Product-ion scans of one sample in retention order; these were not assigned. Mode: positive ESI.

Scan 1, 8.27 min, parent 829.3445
# m/z intensidade
157.1185 17
163.1256 20
164.1017 13
164.1435 20
167.1566 13
172.1123 12
180.0795 55
236.1167 100
237.1170 19
329.2037 14
360.3280 13
432.2646 14
489.3978 13
498.1327 13
608.3841 17
788.2874 17
788.3712 14
826.5568 15

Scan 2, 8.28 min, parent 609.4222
# m/z intensidade
129.9834 14
147.0681 14
171.0644 17
179.1391 15
289.0170 18
289.3453 15
299.2436 15
310.3033 13
435.2783 14
441.2129 19
554.3651 14
606.3973 19
606.4147 22
606.5347 13
606.8895 14
607.3783 13
607.5056 14
609.4148 100

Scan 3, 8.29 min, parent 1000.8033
# m/z intensidade
383.1403 4
439.2006 29
440.2023 6
495.2652 100
496.2704 37
497.2727 6
551.3270 65
552.3287 28
553.3350 6
607.3884 85
608.3926 30
609.3980 9
610.4008 3
663.4529 71
664.4548 35
665.4581 9

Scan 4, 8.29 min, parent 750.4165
# m/z intensidade
147.1093 9
165.9285 6
345.1415 7
413.2648 7
449.1615 7
467.3202 6
523.1963 8
639.0879 6
653.3245 10
654.3132 7
685.4344 12
693.3466 21
694.3354 10
695.3648 12
709.3763 100
710.3841 68
711.3761 41
712.3812 27

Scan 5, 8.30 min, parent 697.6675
# m/z intensidade
131.0716 23
271.1847 20
349.1280 25
354.1705 20
360.3205 100
361.3243 36
362.3325 23
368.2074 21
384.1539 26
438.7865 22
495.2687 23
496.2826 28
529.3346 21
529.4262 22
551.3337 26
654.4249 21
695.4558 31
695.9449 27

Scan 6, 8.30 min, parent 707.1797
# m/z intensidade
219.8552 21
383.1432 27
439.2024 61
440.2036 28
495.2601 100
495.3209 29
496.2555 27
551.3294 76
552.3260 42
553.3367 29
607.3898 45
608.4020 26
663.4333 27
664.4582 30
665.4590 21
687.4744 21
705.4766 35
707.1740 31

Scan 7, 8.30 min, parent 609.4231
# m/z intensidade
82.9459 54
107.0826 56
252.8696 51
272.1525 57
282.0588 52
369.1935 49
371.2538 61
380.9034 54
509.2696 52
555.7163 51
561.3705 63
564.3690 71
573.9895 52
587.3708 57
605.4281 61
606.4443 61
606.9031 100
607.4094 61

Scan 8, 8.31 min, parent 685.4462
# m/z intensidade
496.2660 62
497.2688 100

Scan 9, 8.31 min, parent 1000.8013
# m/z intensidade
167.9985 8
337.2224 6
339.1874 6
341.2651 7
439.2012 26
440.1997 8
495.2642 100
496.2686 30
497.2663 9
551.3264 63
552.3295 29
553.3207 5
607.3883 84
608.3934 27
609.3969 10
663.4490 72
664.4507 19
665.4521 9

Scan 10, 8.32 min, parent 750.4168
# m/z intensidade
387.2145 8
487.1642 8
582.0994 6
607.7749 6
609.4247 5
631.4278 7
685.4333 18
686.4339 12
693.3474 24
694.3541 12
695.3486 15
696.3413 6
709.3792 100
710.3818 37
711.3786 52
712.3739 27
712.3807 19
720.3780 5

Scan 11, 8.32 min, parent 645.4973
# m/z intensidade
133.0865 13
184.9068 15
186.9477 12
259.0833 12
273.1049 12
292.1041 13
313.1706 16
324.2780 16
433.2372 16
504.3396 15
534.8291 14
611.9283 13
641.8973 17
642.4167 39
642.9113 15
643.5220 16
643.8806 19
645.4910 100

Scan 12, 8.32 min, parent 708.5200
# m/z intensidade
148.0811 19
312.1218 21
383.1440 38
397.3170 20
439.2001 61
440.2004 27
495.2630 100
495.3122 22
496.2673 48
551.3218 77
607.3907 56
608.3604 27
608.3983 60
663.4443 26
663.4632 20
701.0091 21
705.4948 32
706.4667 19

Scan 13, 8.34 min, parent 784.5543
# m/z intensidade
107.0751 7
122.0957 100
123.0949 18
124.0873 15
383.1382 3
439.2002 5
495.2644 14
496.2708 4
551.3282 10
552.3276 7
607.3813 5
608.3798 6
663.4507 6

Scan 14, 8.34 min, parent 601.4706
# m/z intensidade
109.0959 10
129.9823 8
139.1120 8
196.0728 7
202.1051 7
218.9529 8
240.9625 10
437.2574 8
452.2082 9
536.4006 7
538.4263 10
542.2989 7
542.4240 7
570.3612 8
598.4543 8
598.8586 8
599.3555 9
601.4648 100

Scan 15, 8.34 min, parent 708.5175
# m/z intensidade
129.9913 13
383.1330 15
439.2045 42
479.7852 13
482.3127 13
495.2656 50
496.2698 35
497.3426 14
551.3348 100
552.3254 17
583.8928 16
607.3887 48
608.3922 15
663.4544 23
687.4938 17
705.4438 15
705.5089 23
706.0057 13

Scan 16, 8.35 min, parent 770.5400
# m/z intensidade
101.0186 9
108.0794 100
109.0752 31
110.0815 9
134.0921 9
138.0693 9
158.9602 8
195.0012 8
226.9501 14
365.2684 9
444.8063 8
495.2684 12
496.2867 9
685.4343 9
727.3708 9
734.1448 8
748.9958 11
767.0242 9

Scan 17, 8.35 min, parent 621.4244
# m/z intensidade
165.0834 11
173.0409 11
178.0938 16
214.0708 11
217.9321 12
240.9596 14
331.3887 11
341.0930 11
475.2574 13
494.5058 14
578.3271 11
590.3989 11
618.4298 22
618.8795 12
619.0794 12
619.4955 12
619.7482 11
621.4195 100

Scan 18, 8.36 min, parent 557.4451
# m/z intensidade
174.1344 61
185.1454 45
216.9184 49
226.2461 60
285.0080 56
373.2314 56
381.1169 64
404.8835 52
406.1822 48
407.1455 67
419.0305 49
484.7507 54
513.3831 46
554.8674 44
555.3396 100
555.4078 46
555.4966 53
555.8834 68

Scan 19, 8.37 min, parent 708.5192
# m/z intensidade
197.9754 32
233.9112 28
312.3686 31
327.0752 30
384.1382 33
439.2006 44
441.2120 35
495.2608 98
496.2627 100
551.3267 35
552.3237 35
607.3867 63
663.4540 58
688.4725 29
692.6982 29
705.4753 29
705.5135 49
706.4832 33

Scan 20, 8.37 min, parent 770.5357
# m/z intensidade
44.9499 21
83.9331 21
108.0800 100
109.0808 62
166.0592 20
186.8882 29
213.0006 20
226.9509 40
281.0468 21
281.1168 25
438.7889 23
495.2578 25
552.3356 27
685.4469 47
686.4469 44
727.5106 21
767.9952 21
768.1497 23

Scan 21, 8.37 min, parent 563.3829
# m/z intensidade
107.9597 22
197.0942 22
219.0944 25
226.1174 25
227.1271 22
265.1353 26
267.0281 22
309.1091 24
315.1396 25
340.3621 22
486.3121 32
496.3312 23
509.2289 29
553.8877 28
560.4086 25
560.4793 24
561.3826 100
561.6721 27

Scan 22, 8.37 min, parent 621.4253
# m/z intensidade
124.0384 77
168.0917 63
197.9866 78
235.1610 59
240.9605 63
242.9527 55
311.8763 71
358.3592 73
537.3832 56
553.8690 66
556.3168 58
585.2645 58
594.7501 74
604.1748 59
612.4120 62
618.6934 82
619.3788 100
619.4531 93

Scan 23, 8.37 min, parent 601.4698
# m/z intensidade
98.9865 34
155.9135 32
192.9997 30
227.2021 29
244.8364 29
258.1588 30
327.9340 38
343.1328 38
498.3109 45
531.4614 40
533.3351 31
537.3417 32
571.2792 32
588.7366 36
598.4119 29
599.3605 29
599.4483 55
601.4617 100

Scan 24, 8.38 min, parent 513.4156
# m/z intensidade
158.9676 11
159.9680 9
180.8239 9
184.8907 13
184.9881 10
208.8810 10
266.7970 9
274.8061 11
299.8119 11
301.8279 10
415.8458 10
426.2356 10
426.8029 10
451.3152 9
471.3253 9
496.4991 9
502.7186 9
513.4112 100

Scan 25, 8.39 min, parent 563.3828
# m/z intensidade
107.0721 9
130.9871 10
143.0123 10
158.9676 25
162.1200 10
197.0772 10
201.0875 10
214.0241 9
226.9658 11
252.8771 10
304.0450 9
424.2614 9
515.3235 11
557.1663 10
560.3844 23
560.4700 11
561.3964 14
563.3754 100

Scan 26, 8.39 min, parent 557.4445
# m/z intensidade
129.9799 66
158.9676 65
185.8419 97
192.0136 62
226.9499 100
232.1032 65
236.9834 62
263.1650 71
264.8888 69
277.1361 60
284.8166 68
319.1837 69
331.7038 68
361.1259 71
500.2627 66
511.4091 68
554.3581 83
554.8688 68

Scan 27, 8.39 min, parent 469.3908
# m/z intensidade
134.0873 17
158.9626 21
169.0036 30
185.8907 28
186.0889 24
188.0653 25
249.1214 18
265.7803 21
277.7196 23
303.8889 28
318.7885 23
325.1462 20
336.2614 18
340.1928 33
359.1957 20
370.2377 21
429.3112 18
469.3845 100

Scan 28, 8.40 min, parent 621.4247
# m/z intensidade
198.9482 16
200.2022 20
233.8014 16
242.9542 14
265.9686 16
333.2825 15
340.3525 23
356.2556 20
372.1013 17
506.3892 22
578.3314 22
591.3273 16
616.2346 15
618.4099 15
618.8857 21
619.4322 37
619.9062 18
621.4171 100

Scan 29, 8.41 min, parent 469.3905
# m/z intensidade
105.0674 69
128.9541 75
156.9490 64
163.1074 69
176.0201 63
183.1170 63
184.0177 100
192.0027 80
247.0995 54
269.1790 80
293.1737 66
311.2929 64
325.8108 63
332.8142 56
338.1953 68
340.3620 56
467.3156 85
467.3888 63

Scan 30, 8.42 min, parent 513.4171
# m/z intensidade
107.9617 39
158.9527 19
160.0764 22
172.8550 27
186.9453 20
258.1811 27
263.2524 20
277.2888 20
308.1998 20
318.2814 22
320.7862 28
394.7390 25
406.2342 23
439.7122 26
483.5681 22
511.2757 44
511.3375 20
513.4134 100

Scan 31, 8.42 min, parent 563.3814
# m/z intensidade
90.9731 12
122.0953 11
157.9780 16
166.9118 15
173.1089 12
201.1074 13
222.9499 11
235.0724 11
270.8896 14
289.9010 10
291.8869 11
305.2404 10
313.9676 13
488.3859 10
516.3411 10
532.3563 12
561.3901 25
563.3731 100

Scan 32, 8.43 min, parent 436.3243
# m/z intensidade
107.9637 6
160.1141 5
220.2063 5
295.1604 6
322.1779 5
344.7050 6
349.1351 5
351.2097 11
364.2183 9
365.2264 8
379.2965 5
380.2597 12
381.2591 7
406.2775 5
407.2641 6
420.2894 33
421.2960 8
436.3180 100

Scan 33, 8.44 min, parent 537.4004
# m/z intensidade
60.8894 33
63.0816 33
148.0691 33
205.2096 37
227.0430 40
243.1232 33
252.9975 32
281.0518 39
282.0585 39
290.7895 32
299.0603 53
336.7838 32
345.9699 43
397.0557 32
437.4445 32
463.2582 33
535.3434 43
537.3971 100

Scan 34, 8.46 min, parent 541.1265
# m/z intensidade
108.0296 50
158.9597 47
169.9490 51
182.8122 53
265.9777 49
282.0544 65
298.1008 53
299.0693 50
400.2019 51
430.9444 64
458.8337 50
474.1891 62
479.3130 50
491.2829 58
496.3295 50
513.3272 50
538.3931 100
539.3840 50

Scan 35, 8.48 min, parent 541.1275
# m/z intensidade
127.0779 73
135.0046 60
142.1232 49
149.0416 100
150.0395 81
169.0474 48
170.1075 52
216.1225 63
270.8824 49
299.0554 71
303.1463 61
326.8635 53
347.9972 48
377.0314 52
457.4110 51
481.3766 53
526.2601 56
538.4040 58

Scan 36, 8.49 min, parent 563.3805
# m/z intensidade
107.9656 12
132.9877 11
182.8877 11
191.1895 12
201.1210 10
223.2021 11
226.9457 12
271.1085 10
284.2953 12
316.1324 10
350.1764 11
358.0719 10
358.2263 11
411.1381 10
420.2361 13
533.4440 14
538.3741 10
563.3727 100

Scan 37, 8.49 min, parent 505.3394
# m/z intensidade
98.9743 16
184.8904 19
197.8601 17
203.2380 16
224.1308 15
230.1209 26
285.2021 20
293.1593 15
340.2143 23
367.1892 15
376.3245 15
379.9084 25
387.2016 16
465.3244 16
472.2540 23
486.3678 15
503.3428 17
505.3339 100

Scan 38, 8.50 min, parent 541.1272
# m/z intensidade
91.0566 54
119.8950 60
129.9861 57
149.0614 54
151.0435 60
202.1220 55
250.1405 61
283.0212 92
283.0414 100
285.0179 57
303.0742 54
315.7616 71
328.9714 54
329.9791 54
404.3188 71
481.4257 58
483.3491 75
501.3409 54

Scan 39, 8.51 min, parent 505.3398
# m/z intensidade
142.9886 13
150.0886 13
167.0918 12
171.0957 14
174.9311 13
236.1600 15
258.1266 11
268.0828 13
271.1549 12
284.1852 14
363.0236 19
371.0809 11
371.1346 11
393.2140 16
466.0169 16
467.1046 13
481.1418 12
505.3325 100

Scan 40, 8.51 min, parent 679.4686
# m/z intensidade
117.0871 50
135.0024 54
211.1020 46
383.1428 61
385.1489 42
429.0841 42
431.9875 42
487.3086 43
495.2605 62
543.8062 44
552.3333 60
553.3377 43
607.3660 45
662.9141 42
676.4190 45
677.3563 45
677.4301 68
677.4748 100

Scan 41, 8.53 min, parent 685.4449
# m/z intensidade
122.0995 42
142.8979 38
148.0543 41
151.0310 46
214.9624 51
243.9428 44
281.0594 51
359.2518 40
367.2675 43
380.7586 42
383.1431 42
467.2242 39
497.3859 42
561.3029 58
590.7459 43
609.4096 52
683.4389 100
683.7052 42

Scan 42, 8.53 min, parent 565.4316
# m/z intensidade
155.0692 15
175.9642 15
255.1480 11
265.9585 12
282.1315 14
316.0476 14
319.1727 15
335.1815 14
357.2251 13
363.2505 11
394.1769 12
411.0132 12
478.9648 13
562.8646 14
563.0065 11
563.3696 100
563.8453 14
565.4296 75

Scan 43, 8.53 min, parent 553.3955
# m/z intensidade
129.9843 45
162.9394 53
201.0534 49
223.1338 40
233.1320 45
236.9831 54
251.0790 44
298.3073 48
371.1953 44
388.2364 45
451.1835 67
517.8018 49
530.4740 39
530.7261 47
533.5177 43
550.6304 82
551.3539 82
551.6368 100

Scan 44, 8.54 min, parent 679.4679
# m/z intensidade
90.9843 75
107.9615 53
163.1249 52
196.0891 65
216.9162 52
250.2628 53
299.0228 59
311.2993 54
336.8389 61
338.3629 73
373.2420 53
439.2051 92
510.6525 73
537.4003 98
607.3918 74
664.4409 60
677.4518 58
677.4592 100

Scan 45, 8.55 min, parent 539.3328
# m/z intensidade
130.1615 5
173.1088 4
197.9791 6
252.8802 5
270.2804 5
284.0206 5
307.1033 5
382.0496 5
385.1527 8
441.2115 34
442.2198 9
467.2549 5
497.2776 100
497.9593 5
498.2792 37
499.2859 10
537.3411 6
537.3909 11

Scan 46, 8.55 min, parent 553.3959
# m/z intensidade
129.9867 30
207.0268 35
228.1929 28
238.1522 25
252.9846 26
262.1005 28
270.2869 28
287.1352 25
328.1931 30
332.1606 28
381.3029 30
407.9446 25
464.6813 26
466.2530 26
550.6259 57
551.3591 100
551.6273 31
551.8746 30

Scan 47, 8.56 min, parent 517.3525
# m/z intensidade
107.9657 10
115.0179 9
147.1163 9
210.0073 10
222.0620 12
251.0444 100
252.0468 39
266.1504 10
295.0987 9
307.1062 29
308.1120 12
341.3097 9
363.1709 42
364.1718 13
364.2113 11
410.7756 12
515.3682 10
515.4454 16

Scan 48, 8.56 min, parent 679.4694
# m/z intensidade
107.0865 37
161.0952 37
164.1358 37
165.1380 37
184.8886 42
215.1378 37
339.3563 38
352.8264 38
374.1890 36
378.3587 41
399.2437 36
439.2032 36
495.2605 52
496.2840 57
504.4471 39
509.9022 41
553.3671 38
677.4619 100

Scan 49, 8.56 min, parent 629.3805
# m/z intensidade
62.8872 75
129.9799 95
176.1440 72
184.8799 79
210.9833 79
215.0911 79
216.9223 100
234.9257 80
283.2734 77
292.0363 92
293.1087 80
305.8733 84
307.0928 74
419.2310 88
569.4673 84
626.4005 79
627.3967 74
627.4417 79

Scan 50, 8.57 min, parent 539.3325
# m/z intensidade
111.0822 4
170.0953 4
238.0947 4
265.2364 4
283.0329 4
350.8154 4
441.2119 30
442.2061 12
442.9247 5
497.1103 5
497.1929 4
497.2793 100
498.0765 5
498.2788 45
498.3555 6
499.2880 10
537.3522 7
537.3923 8

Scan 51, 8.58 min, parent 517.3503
# m/z intensidade
107.9620 16
158.9681 15
180.1000 20
184.9428 15
228.1366 12
251.0464 100
252.0459 25
307.1070 56
308.1104 15
335.1066 13
338.7967 14
363.1717 45
364.1617 37
424.0783 16
491.1446 15
514.3317 15
515.3521 21
515.4328 17

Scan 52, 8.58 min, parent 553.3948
# m/z intensidade
91.0341 12
99.0580 13
118.0349 15
128.9567 13
131.0855 16
143.9163 13
156.0132 13
213.0766 18
238.7585 17
291.8842 12
298.3356 12
369.2133 16
467.8720 12
503.3096 12
550.6328 31
551.3625 35
551.6407 32
553.3875 100

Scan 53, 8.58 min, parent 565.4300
# m/z intensidade
117.0595 14
158.9652 15
184.8886 15
226.9495 33
252.8779 14
302.2544 16
310.1535 15
347.3718 15
363.1701 15
364.1860 14
434.2504 15
475.2630 14
488.1760 16
562.3630 14
562.4177 15
562.8816 14
563.3776 100
565.4275 53

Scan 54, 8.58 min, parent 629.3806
# m/z intensidade
90.9752 19
115.1123 16
158.9656 17
170.9635 17
205.9065 16
226.9477 15
242.1257 17
250.1695 16
251.0346 22
382.1988 16
543.3715 15
545.4121 18
547.3782 16
563.3823 19
613.1377 16
626.4054 21
627.2794 22
629.3741 100

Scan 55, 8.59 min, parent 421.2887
# m/z intensidade
129.9214 11
132.0787 11
149.0278 12
151.0733 12
155.0650 13
209.0573 11
221.1117 19
223.0545 11
225.0715 11
238.0916 12
247.0845 12
251.0827 100
252.0869 20
253.0932 12
308.1622 19
321.1576 13
350.1980 27
419.2800 20

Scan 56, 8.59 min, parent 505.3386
# m/z intensidade
122.0539 16
127.0426 20
151.1100 19
174.1165 19
216.9231 18
226.9477 15
236.1607 17
352.7828 15
371.1740 16
438.7415 19
445.3323 16
465.1593 14
484.4320 16
486.2956 16
495.9998 16
503.2797 17
503.3227 25
505.3339 100

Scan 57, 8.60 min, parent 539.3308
# m/z intensidade
122.0866 20
129.9884 24
168.0840 28
188.0697 23
200.8621 25
203.1847 24
227.1962 22
247.8950 20
279.2112 22
286.1449 22
289.7859 21
308.1057 23
385.1571 22
497.2646 100
498.2855 75
516.8434 32
536.3226 24
537.3708 31

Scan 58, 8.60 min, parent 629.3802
# m/z intensidade
52.0061 22
148.0644 20
158.8951 24
182.9717 21
205.0928 24
286.0069 19
288.9294 22
299.9019 23
306.8875 18
310.1248 18
436.2468 22
508.4299 21
565.4443 19
593.4548 19
607.3444 18
625.8730 19
627.4974 19
629.3708 100

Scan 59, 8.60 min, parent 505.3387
# m/z intensidade
121.0595 16
123.0893 16
142.0762 22
148.0717 18
163.1101 21
182.0951 21
184.8883 18
247.0433 16
252.8670 18
263.1589 18
280.1832 21
366.2697 22
382.2330 22
410.4898 16
433.2671 18
438.3154 16
503.3172 20
505.3324 100

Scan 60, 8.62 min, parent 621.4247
# m/z intensidade
189.0953 68
191.0325 80
227.9580 68
281.9039 64
282.8203 65
311.2779 100
315.1067 65
317.1805 65
322.9133 71
420.2317 74
479.3041 64
496.2673 70
521.3354 65
551.4105 71
553.4058 80
565.4169 83
618.2975 91
619.3917 98

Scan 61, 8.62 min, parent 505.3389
# m/z intensidade
77.0452 72
106.9442 65
108.0855 67
144.0707 86
175.0306 65
176.0353 67
183.0922 84
184.8767 65
184.9092 88
238.1301 81
246.1047 79
252.8764 75
272.2335 100
322.2270 74
359.0779 72
376.3744 77
502.5121 82
503.4942 81

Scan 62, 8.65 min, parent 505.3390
# m/z intensidade
136.0930 16
139.0672 16
158.9700 26
161.0193 13
175.0388 13
184.8864 18
251.1549 11
257.1775 11
273.2497 10
287.8168 13
320.1586 12
322.2169 11
381.1901 10
406.9601 15
502.3703 12
503.2822 16
503.3208 12
505.3334 100

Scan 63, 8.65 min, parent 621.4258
# m/z intensidade
115.0520 19
129.9844 17
175.0230 18
177.1094 19
202.0595 20
226.9498 17
231.2064 18
240.9678 22
263.1325 20
309.2451 20
312.3012 20
371.9783 20
410.3600 22
460.1486 17
473.1460 17
618.5983 18
619.4474 26
621.4173 100

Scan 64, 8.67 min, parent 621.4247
# m/z intensidade
112.1228 11
158.9704 12
168.9366 11
266.1800 12
311.3037 11
322.8145 13
327.6783 11
340.3630 13
373.2008 14
411.1434 12
440.2636 11
553.3774 11
570.0479 15
617.4269 12
618.9758 11
619.3806 25
619.4531 13
621.4171 100

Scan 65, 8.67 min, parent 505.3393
# m/z intensidade
158.9653 57
162.9703 70
171.0594 63
176.9509 50
184.8856 100
190.8985 56
223.0898 51
257.1652 47
267.3341 69
308.8083 49
344.3285 59
379.0604 54
390.1812 66
439.7292 51
483.1877 53
491.2848 90
502.3425 50
502.3807 90

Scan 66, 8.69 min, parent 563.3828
# m/z intensidade
144.1711 61
158.9634 60
176.1040 71
185.0879 61
209.1913 56
226.9482 100
282.2850 75
291.8757 71
309.3110 52
369.2188 63
391.1907 51
420.5092 71
456.4534 85
549.8365 55
560.4298 57
561.3896 60
561.4767 57
561.5097 60

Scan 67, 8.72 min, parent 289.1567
# m/z intensidade
102.9580 68
120.0786 71
129.0780 52
135.1076 100
137.0836 48
141.0053 51
141.0658 58
147.0959 68
151.1213 71
213.1072 51
215.1226 61
223.8624 51
233.0739 49
244.0761 52
249.1396 48
262.0482 59
265.0412 49
272.1924 53

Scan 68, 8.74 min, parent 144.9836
# m/z intensidade
103.9541 35
105.9516 54
117.0546 40
118.0624 35
121.9638 54
122.1478 8
123.9716 38
131.0563 29
131.9605 100
132.0798 39
133.0795 14
133.9626 29
134.0848 13
135.1170 19

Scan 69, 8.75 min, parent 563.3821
# m/z intensidade
133.0841 9
139.0717 9
158.9644 9
173.0981 10
173.1216 10
184.8742 9
200.9941 9
219.9460 11
233.1836 9
296.8892 15
302.7895 12
364.7161 15
447.2938 10
461.2845 9
551.8036 9
561.3445 17
561.3759 13
563.3753 100

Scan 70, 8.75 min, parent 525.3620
# m/z intensidade
112.9861 61
129.9855 45
140.1441 40
181.0887 43
184.8877 47
190.1314 37
243.9303 36
252.8640 48
295.0128 35
325.1277 45
361.9920 47
372.1583 40
374.2231 54
478.2506 37
522.4727 40
523.2919 38
523.3349 37
525.3562 100

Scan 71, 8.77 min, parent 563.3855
# m/z intensidade
121.0984 59
158.9654 57
184.8841 49
193.0847 52
220.0255 42
226.9502 100
228.2344 51
272.0988 42
281.3126 55
295.2175 44
312.3181 46
327.8065 48
488.6944 49
501.2144 47
513.2863 51
526.3143 42
560.3807 68
561.3899 68

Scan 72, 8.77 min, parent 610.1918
# m/z intensidade
147.0596 17
147.0734 18
149.0516 17
167.0523 16
221.0785 22
225.0422 20
267.9937 27
269.0064 19
281.0467 21
285.0073 31
299.0562 37
344.9786 26
355.0644 100
357.0929 17
418.9979 29
419.9949 18
607.4161 21
608.4108 32

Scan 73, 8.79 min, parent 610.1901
# m/z intensidade
147.0625 86
149.0446 41
158.9626 28
221.0819 58
266.9998 52
267.9954 36
281.0500 52
282.0618 35
285.0048 52
299.0533 54
300.0677 40
355.0677 100
400.9796 58
401.9894 29
415.0342 39
508.8378 29
607.3974 33
608.4181 70

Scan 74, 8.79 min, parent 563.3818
# m/z intensidade
226.9555 18
227.9586 11
237.1091 10
239.1639 14
270.1496 9
323.9021 9
351.2245 10
387.3942 9
409.2684 9
506.3042 10
515.3122 11
528.0159 12
531.3599 11
533.3254 12
561.3810 31
561.5348 11
561.8461 12
563.3736 100

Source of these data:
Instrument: maXis
Run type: standard
Dose: 10 µM
Extract: methanol
Title: NIH Pharmacologically Active Library
